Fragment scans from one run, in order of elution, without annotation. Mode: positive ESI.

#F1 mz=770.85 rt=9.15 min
90.98   9
116.18   5
150.35   6
153.58   6
155.87   5
158.96   52
188.61   5
191.53   5
226.95   100
227.95   15
273.15   6
329.25   5
341.34   7
362.92   30
364.93   6
430.92   22
432.95   5
466.23   6
469.98   6
509.83   6
625.83   7
768.49   6

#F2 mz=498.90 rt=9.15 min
46.04   16
51.04   14
59.27   15
82.48   14
109.85   16
144.93   15
158.96   100
162.94   14
164.94   16
226.95   73
227.96   24
228.95   14
230.93   44
231.95   21
245.08   17
249.10   15
298.62   15
298.94   21
331.26   16
348.06   15
443.31   14
496.31   16

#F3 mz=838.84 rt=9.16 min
71.14   4
76.52   5
158.65   5
158.96   34
159.09   6
173.08   4
182.99   4
226.95   100
250.23   5
277.89   5
294.94   7
298.98   4
313.19   4
330.24   4
362.93   31
366.90   4
430.91   22
498.91   7
502.87   4
677.45   5
805.49   5
806.01   5

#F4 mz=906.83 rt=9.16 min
51.21   6
83.53   6
84.22   6
90.98   6
133.53   6
158.97   19
189.02   7
226.95   100
227.95   7
228.95   8
284.54   7
294.94   11
362.93   47
363.93   11
430.92   7
465.21   8
498.88   7
498.92   8
528.34   5
587.36   6
615.36   6
837.88   6

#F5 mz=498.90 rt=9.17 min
51.48   14
91.83   16
96.26   14
136.03   12
143.57   14
147.83   14
158.96   100
159.97   14
162.94   14
175.04   16
182.89   13
189.53   13
202.94   16
226.95   42
226.98   13
230.92   22
298.94   14
315.20   16
366.91   12
411.23   14
497.33   15
499.28   12

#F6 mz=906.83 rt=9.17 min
52.52   6
58.18   6
121.61   8
136.09   7
158.96   30
167.11   7
206.39   6
226.95   100
227.56   7
253.89   6
265.11   7
294.94   15
311.29   7
353.16   6
362.93   41
363.92   9
430.92   32
498.88   9
545.48   6
770.90   9
848.34   8
871.57   7

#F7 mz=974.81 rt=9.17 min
123.04   6
158.96   18
158.99   8
174.43   8
226.95   100
227.10   6
260.04   6
282.84   7
294.94   6
296.95   6
298.91   8
362.92   23
363.93   13
389.28   6
430.91   24
431.95   7
432.92   6
498.90   17
611.95   6
635.43   6
797.19   7
941.94   7

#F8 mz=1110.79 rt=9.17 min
69.65   14
80.45   14
127.87   14
158.97   23
169.07   12
169.30   14
174.93   18
226.95   100
227.01   14
299.09   13
323.67   17
329.24   17
350.60   14
362.92   79
362.98   13
430.91   46
441.28   16
498.90   44
499.90   18
566.89   19
717.78   13
1095.22   15

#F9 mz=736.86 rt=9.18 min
93.42   11
139.08   11
158.96   33
198.97   13
226.95   100
249.91   15
251.16   11
294.94   12
295.19   11
298.91   11
298.94   12
299.16   12
317.16   13
329.24   21
331.26   13
354.89   11
362.92   19
376.14   15
430.92   11
465.30   12
489.31   12
703.47   14

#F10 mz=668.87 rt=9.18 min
90.97   24
145.02   26
158.96   52
190.89   19
192.16   21
206.27   24
226.95   100
227.95   21
230.92   36
231.25   20
234.30   27
272.93   26
279.11   19
294.96   25
298.18   26
298.92   21
312.95   19
408.18   21
430.91   26
537.58   26
547.27   22
666.62   20

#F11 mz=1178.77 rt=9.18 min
141.09   15
158.97   25
160.97   15
177.06   17
195.05   16
226.72   15
226.95   100
227.96   21
242.93   15
294.97   15
353.23   16
362.93   52
363.94   17
429.72   16
430.92   42
498.88   37
498.91   25
566.87   21
702.86   24
939.73   15
1010.68   20
1069.39   16

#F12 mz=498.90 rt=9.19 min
48.15   16
53.74   15
82.17   12
83.71   11
90.98   13
92.36   16
106.69   11
115.91   13
122.09   15
158.96   100
162.94   25
163.93   12
164.92   13
226.95   32
227.95   13
230.93   41
231.93   17
288.91   12
314.21   14
357.25   14
369.18   12
375.28   11

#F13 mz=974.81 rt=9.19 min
137.30   8
150.68   10
158.96   28
185.16   8
187.03   8
226.95   100
227.59   8
294.94   12
329.25   8
362.93   22
420.90   8
430.91   31
431.91   9
434.89   8
474.88   8
482.20   8
498.90   16
566.96   7
610.81   7
728.75   8
742.83   8
796.85   8

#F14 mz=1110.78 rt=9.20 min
111.77   13
158.96   37
159.96   14
194.13   15
226.53   15
226.95   100
226.99   14
228.95   13
294.94   25
362.92   51
430.91   65
498.91   26
551.10   14
565.12   13
605.51   15
702.84   13
750.26   14
845.77   13
909.65   15
950.24   14
1068.79   16
1100.67   12

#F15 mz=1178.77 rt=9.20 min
48.29   27
72.54   29
87.07   23
91.75   22
226.95   100
227.95   20
240.97   22
242.94   32
362.92   66
430.96   24
431.48   22
431.91   23
498.90   36
515.46   22
534.44   29
564.21   22
566.89   35
631.08   21
634.87   44
702.83   32
721.60   22
724.81   22

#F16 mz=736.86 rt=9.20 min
46.44   23
90.63   19
91.38   23
158.96   39
184.08   21
191.93   22
226.95   100
294.92   22
298.91   19
330.27   19
362.93   38
369.31   24
371.15   20
381.17   22
394.26   22
465.28   25
547.34   19
566.90   25
610.87   21
651.75   21
713.35   20
736.47   19

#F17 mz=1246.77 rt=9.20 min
122.30   26
158.97   24
174.94   26
226.95   100
235.13   32
287.88   30
347.22   28
362.93   42
397.22   26
430.91   74
466.23   29
542.86   24
566.90   30
684.08   34
684.71   26
685.42   24
702.87   25
780.77   26
877.71   29
906.82   26
1012.16   26
1225.03   24

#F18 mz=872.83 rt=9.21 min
91.97   18
123.11   20
158.96   52
226.95   100
227.96   22
265.96   23
268.96   19
286.98   19
323.49   19
329.27   28
331.10   20
337.20   18
362.93   24
397.24   29
465.20   23
566.87   19
657.13   19
808.53   23
814.20   19
823.00   20
835.00   19
835.19   19

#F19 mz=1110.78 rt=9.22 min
125.46   24
134.81   17
135.00   18
148.12   19
158.96   37
174.93   24
198.95   18
226.95   100
362.93   79
363.93   17
395.60   17
430.91   93
435.12   19
498.89   33
498.92   20
506.76   21
566.89   21
636.42   18
648.72   26
768.95   20
873.11   20
1008.70   18

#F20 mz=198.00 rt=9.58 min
53.36   31
94.73   28
119.96   29
120.95   51
122.95   51
123.11   28
128.95   27
134.94   30
135.94   28
138.96   93
139.95   27
140.95   26
140.96   54
146.05   30
150.96   33
156.96   72
158.97   34
174.98   41
176.98   100
178.92   27
181.92   27
195.00   29

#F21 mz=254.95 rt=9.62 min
74.31   18
103.92   23
124.61   17
126.74   19
135.99   23
142.41   25
150.91   20
168.92   45
176.93   17
180.91   23
185.93   32
195.92   18
198.92   39
198.95   17
201.92   30
203.92   18
210.43   29
211.44   18
217.93   17
234.95   100
235.95   29
252.96   25

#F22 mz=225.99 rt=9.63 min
50.47   62
57.36   52
75.30   44
95.97   51
97.97   42
98.94   48
120.95   48
138.96   64
140.96   51
145.92   51
149.90   42
156.97   88
160.91   47
166.96   78
174.98   100
182.93   47
184.97   69
185.08   42
191.94   51
202.97   51
208.90   44
210.92   53

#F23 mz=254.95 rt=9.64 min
54.59   27
108.07   30
158.93   52
165.90   42
165.91   29
167.91   33
172.79   27
173.13   29
174.97   30
180.08   33
183.92   80
185.91   27
186.93   30
188.44   29
194.92   27
198.90   28
198.93   100
201.91   30
203.94   27
205.91   27
216.94   72
234.95   45

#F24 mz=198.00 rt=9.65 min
52.43   39
106.42   34
106.99   25
113.94   28
115.98   32
120.96   100
122.95   51
127.95   45
128.95   31
138.96   77
140.96   79
152.95   41
154.35   30
156.45   27
156.96   80
162.92   29
162.95   40
173.93   30
174.98   40
176.98   28
194.90   41
195.00   28

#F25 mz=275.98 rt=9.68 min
110.49   28
116.93   30
128.13   22
132.44   27
132.91   55
151.88   25
152.96   21
160.91   25
167.92   36
176.93   34
177.91   21
182.14   24
183.91   66
185.93   45
191.95   23
195.91   21
198.93   38
215.93   21
216.94   38
218.93   34
234.95   100
235.96   23

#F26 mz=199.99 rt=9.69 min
56.16   32
57.47   29
84.96   29
98.45   36
109.07   49
111.26   34
116.93   29
117.94   36
120.96   66
131.97   40
138.96   95
139.97   34
140.96   61
142.12   31
156.97   66
157.96   34
158.97   100
174.98   82
174.98   78
175.97   31
176.98   47
184.98   31

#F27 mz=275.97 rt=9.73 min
47.55   25
56.47   24
167.91   26
168.93   37
176.92   24
178.93   28
183.91   31
185.91   26
191.94   27
193.88   29
198.93   64
199.93   24
201.88   24
201.93   78
213.92   45
215.94   26
216.94   38
233.91   27
234.95   100
235.95   25
238.92   25
253.73   26

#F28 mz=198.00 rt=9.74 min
103.58   24
106.99   26
115.94   23
116.93   20
120.31   25
120.96   31
128.95   19
129.56   19
138.83   22
138.96   100
140.66   20
140.99   20
156.46   22
156.96   80
157.96   21
158.97   57
163.92   23
168.97   21
174.97   59
174.99   34
176.98   49
192.99   23

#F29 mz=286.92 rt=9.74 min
118.94   57
127.88   46
131.97   48
146.91   41
188.05   40
198.00   43
198.93   48
200.19   42
213.42   73
216.95   100
217.94   68
232.87   73
233.90   61
234.95   44
237.88   49
245.89   41
252.41   42
258.94   44
263.90   43
265.89   68
269.91   53
271.42   45

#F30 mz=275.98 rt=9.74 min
54.78   20
144.54   16
167.92   38
169.24   20
181.03   18
183.91   26
193.92   19
195.91   28
198.93   21
200.92   16
203.91   18
204.92   17
216.94   58
217.39   21
218.93   22
233.26   20
234.95   100
236.96   35
237.93   21
251.44   17
252.97   19
269.86   17

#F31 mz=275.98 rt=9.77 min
52.17   28
74.33   21
123.12   21
140.91   21
161.49   21
162.58   22
165.90   20
168.92   61
186.94   32
198.93   82
201.91   24
201.93   22
203.94   24
208.93   33
213.93   21
216.94   66
218.94   21
230.05   24
234.95   100
236.94   25
253.97   27
256.90   22

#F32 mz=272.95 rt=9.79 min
77.31   21
88.26   27
97.99   23
112.97   24
116.93   19
127.89   23
132.99   22
140.92   24
140.95   19
145.11   29
151.03   19
167.91   25
177.92   21
190.92   34
192.92   19
198.93   38
205.91   27
216.94   51
220.90   22
225.97   28
234.95   100
238.93   22

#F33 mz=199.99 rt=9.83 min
46.83   29
50.10   31
74.31   32
87.11   34
94.02   31
105.52   26
116.93   26
122.95   47
132.90   26
134.95   27
138.96   65
140.96   69
155.83   27
156.96   30
157.97   31
173.93   30
174.98   100
175.97   27
176.98   70
180.95   30
192.93   34
192.99   55

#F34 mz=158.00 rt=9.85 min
81.02   19
88.95   17
106.96   19
116.47   20
116.93   16
116.98   10
118.92   12
120.94   15
124.98   5
133.98   100
134.48   22
134.94   15
138.09   11
140.94   9
142.98   6
143.98   16

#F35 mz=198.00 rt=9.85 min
59.57   24
71.96   22
73.33   19
74.64   18
77.51   18
103.71   22
120.95   38
121.94   19
121.97   22
122.95   19
128.95   32
131.97   21
134.94   23
138.63   22
138.96   36
140.96   23
156.96   84
158.97   28
168.92   18
174.97   100
176.98   82
186.11   22

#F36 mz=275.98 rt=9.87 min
46.49   24
71.85   22
126.44   24
139.28   24
152.95   29
160.91   23
166.92   28
168.94   25
176.88   23
180.92   25
183.91   43
186.93   29
190.16   25
196.91   28
198.93   69
200.95   24
213.93   23
216.90   26
216.94   70
222.43   24
234.95   100
240.93   25

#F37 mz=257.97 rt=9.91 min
89.30   46
114.66   52
118.30   49
137.69   46
140.80   41
151.90   46
168.91   39
184.90   44
186.93   41
190.42   53
195.42   39
206.97   50
207.91   51
208.43   43
216.94   96
218.93   60
218.95   39
222.86   39
234.94   69
236.95   100
237.95   63
247.93   50

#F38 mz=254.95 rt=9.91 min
52.63   27
81.37   26
103.06   27
133.90   28
148.94   26
150.55   33
160.91   28
167.91   58
168.92   31
172.41   26
182.96   27
198.93   59
199.06   30
209.42   26
216.94   32
217.93   26
233.25   31
234.95   100
234.98   26
235.00   27
240.43   27
252.95   31

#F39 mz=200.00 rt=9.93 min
60.19   27
76.38   28
89.47   26
116.46   28
120.95   65
121.95   24
122.94   41
132.90   45
133.96   25
138.96   63
140.46   32
140.96   37
148.46   36
150.95   26
151.00   25
152.48   32
156.65   26
156.96   61
158.97   100
174.97   37
174.98   38
174.99   57

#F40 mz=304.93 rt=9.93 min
52.06   26
82.70   32
112.09   25
158.97   24
183.33   25
204.41   28
207.90   30
208.95   23
209.87   25
211.40   23
218.39   23
225.89   31
226.86   25
227.88   81
235.90   30
237.88   35
245.89   37
250.89   23
257.89   24
261.91   29
263.91   100
290.84   24

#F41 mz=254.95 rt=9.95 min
106.42   18
113.05   16
120.95   18
158.91   18
163.39   17
165.90   17
166.90   15
166.96   17
167.92   19
173.92   18
180.92   15
185.93   19
198.93   100
199.92   20
203.93   17
208.92   25
216.94   31
220.44   17
228.92   16
234.95   48
236.95   27
252.95   20

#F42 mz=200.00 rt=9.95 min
57.47   27
90.96   28
120.95   30
138.95   41
138.96   26
138.97   34
140.96   100
140.98   31
141.97   27
143.38   27
144.41   26
150.92   27
156.97   51
157.96   26
158.97   92
159.97   26
161.20   29
174.98   51
176.98   41
178.98   27
181.99   31
194.91   33

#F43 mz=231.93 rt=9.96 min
96.92   50
130.91   46
134.95   42
146.99   47
148.47   64
150.93   42
158.92   41
160.90   49
160.92   55
161.94   50
162.45   45
168.92   86
177.92   45
178.93   43
186.93   43
190.42   63
195.91   44
199.43   45
203.95   40
207.43   52
208.43   100
209.93   45

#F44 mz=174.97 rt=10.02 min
77.27   21
88.81   39
90.90   28
97.97   29
111.97   31
116.93   34
120.95   27
122.95   24
138.95   69
139.95   22
140.96   34
142.46   40
148.98   24
149.95   29
155.95   36
156.97   81
157.97   27
158.96   21
158.98   34
160.94   28
170.96   31
174.98   100

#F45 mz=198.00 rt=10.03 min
45.41   17
74.68   14
80.74   14
86.31   17
93.60   16
97.96   14
102.95   14
111.61   20
116.97   16
120.95   49
126.96   17
128.95   38
138.96   41
140.96   25
150.96   16
156.97   47
158.97   34
163.37   14
170.88   15
174.98   100
176.98   32
183.65   14

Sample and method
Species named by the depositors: Actinomyces
Instrument: maXis
Dataset: ICBG Stuffs Upload
Repository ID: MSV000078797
